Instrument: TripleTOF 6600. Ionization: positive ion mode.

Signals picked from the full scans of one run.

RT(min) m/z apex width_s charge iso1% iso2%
4.14 404.207 1.2e3 8 - - -
4.15 399.204 7.1e3 3 2 43 -
4.15 317.171 5.5e3 3 - - -
4.15 317.372 4.6e3 3 - - -
4.15 261.129 4.4e3 4 - - -
4.15 527.945 3.3e3 3 3 89 -
4.15 288.661 2.6e3 4 2 38 -
4.15 317.572 2.1e3 3 - - -
4.15 523.264 1.8e3 3 2 52 -
4.15 396.964 1.7e3 3 - - -
4.15 436.725 1.5e3 3 2 45 -
4.15 353.655 1.5e3 4 - - -
4.15 332.193 1.3e3 4 - - -
4.15 436.975 1.2e3 3 - - -
4.17 423.184 1.6e3 4 1 33 -
4.17 319.137 1.4e3 4 1 19 -
4.18 453.708 3.0e3 3 2 49 -
4.21 416.746 6.8e3 3 2 41 -
4.21 278.167 5.3e3 3 3 43 -
4.21 234.143 3.7e3 4 - - -
4.22 434.727 8.0e3 3 2 48 -
4.22 414.712 7.0e3 4 2 46 -
4.22 434.978 6.2e3 3 - - -
4.22 300.156 4.3e3 4 - - -
4.22 215.137 4.1e3 4 1 17 -
4.22 579.300 2.8e3 3 3 88 -
4.22 187.142 1.7e3 4 - - -
4.22 583.337 1.3e3 3 - - -
4.22 262.116 1.3e3 4 - - -
4.24 422.235 3.3e3 3 2 36 -
4.25 383.698 9.8e3 4 - - -
4.25 454.544 8.2e3 3 3 62 -
4.25 459.867 5.4e3 3 3 52 -
4.25 449.222 5.1e3 3 3 64 -
4.25 510.926 3.4e3 4 3 87 -
4.25 673.328 2.9e3 3 2 68 -
4.25 459.533 2.6e3 3 - - -
4.25 341.159 2.5e3 3 - - -
4.25 306.960 2.5e3 3 - - -
4.25 681.310 2.3e3 3 2 67 -
4.25 307.159 2.2e3 4 - - -
4.25 880.668 2.0e3 4 3 147 -
4.25 341.411 1.8e3 3 - - -
4.25 384.198 1.8e3 3 - - -
4.25 386.210 1.6e3 5 - - -
4.25 387.192 1.6e3 4 - - -
4.25 689.297 1.4e3 3 - - -
4.25 381.180 1.2e3 4 - - -
4.26 332.798 9.9e3 3 3 56 -
4.26 942.459 9.4e3 3 1 47 13
4.26 390.978 9.0e3 3 2 32 -
4.26 391.229 7.1e3 3 - - -
4.26 498.692 6.3e3 3 2 43 -
4.26 322.149 6.0e3 3 3 60 -
4.26 435.888 4.5e3 27 3 50 -
4.26 322.813 4.4e3 3 3 44 -
4.26 498.189 4.0e3 3 - - -
4.26 458.282 3.9e3 3 2 47 -
4.26 644.829 3.9e3 24 2 80 -
4.26 332.463 3.6e3 3 - - -
4.26 390.531 3.6e3 3 3 55 -
4.26 483.718 3.4e3 3 2 36 -
4.26 371.879 3.3e3 3 3 91 -
4.26 520.967 3.2e3 3 3 85 -
4.26 395.856 2.6e3 3 - - -
4.26 695.310 2.6e3 3 - - -
4.26 293.151 2.2e3 3 - - -
4.26 500.242 1.9e3 3 - - -
4.26 462.730 1.9e3 4 - - -
4.26 399.195 1.8e3 3 - - -
4.26 308.822 1.8e3 3 - - -
4.26 463.226 1.8e3 3 - - -
4.26 314.825 1.6e3 3 - - -
4.26 493.715 1.6e3 3 - - -
4.26 964.439 1.5e3 3 - - -
4.26 501.697 1.4e3 3 - - -
4.26 395.520 1.4e3 3 - - -
4.26 470.263 1.3e3 3 2 47 -
4.26 366.137 1.2e3 6 - - -
4.26 577.309 1.2e3 3 - - -
4.26 317.787 1.1e3 3 - - -
4.26 613.324 1.1e3 3 - - -
4.26 293.402 1.1e3 3 - - -
4.28 835.571 3.7e3 4 - - -
4.28 835.773 1.9e3 4 - - -
4.28 1043.712 1.8e3 3 2 102 -
4.28 867.782 1.2e3 3 - - -
4.28 992.942 1.2e3 4 - - -
4.28 1137.932 1.2e3 3 2 79 -
4.29 835.371 4.5e3 4 - - -
4.29 802.960 3.9e3 4 - - -
4.29 802.760 3.8e3 3 - - -
4.29 835.171 3.8e3 4 - - -
4.29 803.161 3.0e3 3 - - -
4.29 826.649 2.4e3 4 3 115 -
4.29 952.676 2.4e3 5 - - -
4.29 952.429 2.4e3 4 2 73 -
4.29 834.971 2.2e3 4 1 36 -
4.29 1081.524 2.1e3 3 1 51 -
4.29 1003.446 1.9e3 3 - - -
4.29 1003.198 1.9e3 3 2 73 -
4.29 803.362 1.7e3 3 - - -
4.29 802.559 1.6e3 3 1 56 -
4.29 952.177 1.1e3 4 1 84 -
4.29 246.860 1.0e3 5 - - -
4.31 361.181 8.5e3 4 3 54 -
4.31 379.154 7.1e3 3 3 48 -
4.31 700.431 6.6e3 3 1 36 10
4.31 426.235 6.3e3 7 2 40 -
4.31 426.487 4.9e3 5 - - -
4.31 368.506 4.6e3 3 3 61 -
4.31 552.257 4.4e3 3 2 52 -
4.31 369.171 3.8e3 3 3 37 -
4.31 744.395 3.5e3 3 1 37 -
4.31 754.368 3.1e3 3 1 36 -
4.31 246.798 3.0e3 3 3 40 -
4.31 560.239 2.9e3 3 2 50 -
4.31 369.693 2.7e3 3 2 49 -
4.31 567.980 2.6e3 4 3 86 -
4.31 264.777 2.5e3 3 - - -
4.31 340.806 2.4e3 3 - - -
4.31 280.624 2.3e3 3 - - -
4.31 342.207 2.2e3 3 2 31 -
4.31 378.819 2.1e3 3 - - -
4.31 458.330 1.8e3 3 - - -
4.31 388.677 1.7e3 3 - - -
4.31 568.225 1.7e3 3 2 54 -
4.31 396.662 1.7e3 3 - - -
4.31 655.300 1.6e3 3 - - -
4.31 361.709 1.6e3 3 - - -
4.31 379.191 1.6e3 3 - - -
4.31 368.683 1.5e3 3 - - -
4.31 355.177 1.5e3 3 3 49 -
4.31 540.274 1.4e3 3 - - -
4.31 280.875 1.3e3 3 - - -
4.31 567.722 1.2e3 3 - - -
4.31 722.410 1.1e3 3 - - -
4.32 435.554 6.0e3 27 - - -
4.32 413.545 5.3e3 3 3 59 -
4.32 615.806 3.4e3 3 2 67 -
4.33 309.694 3.5e3 3 2 34 -
4.35 496.765 6.3e3 4 2 54 -
4.35 437.542 5.7e3 4 3 68 -
4.35 442.867 5.7e3 5 3 61 -
4.35 328.409 5.4e3 4 2 29 -
4.35 429.202 4.3e3 4 - - -
4.35 328.660 4.0e3 4 - - -
4.35 390.228 3.6e3 6 - - -
4.35 537.764 3.0e3 24 2 55 -
4.35 442.531 2.9e3 4 - - -
4.35 182.079 2.5e3 4 - - -
4.35 432.881 2.4e3 4 3 67 -
4.35 432.218 2.0e3 4 3 68 -
4.35 655.811 1.9e3 4 2 65 -
4.35 332.405 1.9e3 6 2 35 -
4.35 419.220 1.8e3 4 3 55 -
4.35 647.825 1.6e3 4 2 70 -
4.35 364.535 1.4e3 4 3 58 -
4.35 663.797 1.4e3 3 2 57 -
4.35 332.655 1.2e3 7 - - -
4.35 418.890 1.1e3 4 - - -
4.35 505.237 1.1e3 7 - - -
4.36 443.899 1.6e3 4 3 70 -
4.36 503.279 1.6e3 3 - - -
4.36 489.240 1.1e3 5 - - -
4.37 311.087 7.7e3 4 2 31 -
4.37 532.255 5.7e3 3 2 53 -
4.37 434.168 4.3e3 4 1 19 -
4.37 292.113 4.1e3 3 2 27 -
4.37 319.076 3.3e3 4 2 28 -
4.37 416.157 2.4e3 4 - - -
4.37 303.099 1.3e3 4 - - -
4.37 150.057 1.1e3 4 - - -
4.37 435.221 1.0e3 4 - - -
4.39 268.112 2.3e3 5 - - -
4.39 500.244 2.1e3 4 2 48 -
4.39 393.211 2.1e3 3 - - -
4.39 300.110 1.9e3 4 - - -
4.39 599.214 1.4e3 5 1 25 -
4.39 392.242 1.2e3 3 - - -
4.39 386.208 1.1e3 10 - - -
4.42 780.352 9.6e3 3 1 39 14
4.42 580.249 7.9e3 4 2 52 -
4.42 580.500 6.0e3 3 2 37 -
4.42 401.670 5.6e3 3 2 45 -
4.42 567.522 5.5e3 4 - - -
4.42 409.653 5.3e3 3 2 39 -
4.42 572.515 5.1e3 4 2 72 -
4.42 572.264 5.0e3 3 2 109 -
4.42 461.207 4.5e3 4 - - -
4.42 461.408 4.4e3 4 - - -
4.42 602.311 3.8e3 3 1 31 -
4.42 579.998 3.5e3 4 - - -
4.42 273.438 3.5e3 3 3 42 -
4.42 420.186 3.3e3 3 1 23 -
4.42 577.008 3.3e3 3 - - -
4.42 762.684 3.2e3 3 3 105 -
4.42 1132.531 3.1e3 3 2 110 -
4.42 768.006 2.9e3 3 3 118 -
4.42 461.608 2.7e3 3 - - -
